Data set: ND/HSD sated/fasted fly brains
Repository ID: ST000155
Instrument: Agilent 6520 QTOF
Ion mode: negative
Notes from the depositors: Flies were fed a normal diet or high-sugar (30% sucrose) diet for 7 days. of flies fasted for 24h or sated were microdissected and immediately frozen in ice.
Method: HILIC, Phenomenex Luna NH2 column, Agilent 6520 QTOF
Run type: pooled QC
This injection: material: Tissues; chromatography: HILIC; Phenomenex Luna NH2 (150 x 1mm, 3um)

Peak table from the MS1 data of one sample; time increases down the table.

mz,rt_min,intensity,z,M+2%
506.833,11.33,8.5e2,-,-
289.070,11.33,8.2e2,-,-
360.990,11.33,7.9e2,-,-
233.923,11.33,7.9e2,-,-
556.802,11.35,8.8e2,-,-
227.198,11.35,8.1e2,-,-
208.019,11.35,8.0e2,-,-
628.863,11.35,7.9e2,-,-
562.805,11.35,7.5e2,-,-
528.812,11.35,7.2e2,-,-
354.857,11.35,7.2e2,-,-
94.981,11.37,1.6e3,-,-
290.025,11.37,8.5e2,-,-
310.933,11.38,2.3e3,-,-
186.038,11.38,2.1e3,-,-
462.926,11.38,1.3e3,-,-
456.011,11.38,7.6e2,-,-
302.950,11.40,1.6e3,-,-
164.972,11.40,1.3e3,-,-
594.817,11.40,1.1e3,-,-
486.880,11.40,9.1e2,-,-
235.182,11.40,8.5e2,-,-
372.025,11.40,8.0e2,-,-
339.044,11.40,7.4e2,-,-
164.976,11.42,1.5e3,-,-
380.925,11.42,9.9e2,-,-
178.981,11.42,9.3e2,-,-
416.898,11.42,7.6e2,-,-
422.992,11.43,2.1e3,-,-
568.881,11.43,1.3e3,-,-
262.941,11.43,1.1e3,-,-
411.988,11.45,2.2e3,-,-
440.940,11.45,2.2e3,-,-
652.856,11.45,1.6e3,-,-
396.972,11.45,1.2e3,-,-
490.914,11.45,1.1e3,-,-
446.955,11.45,1.0e3,-,-
314.963,11.45,9.5e2,-,-
411.991,11.47,2.2e3,-,-
556.936,11.47,2.0e3,-,-
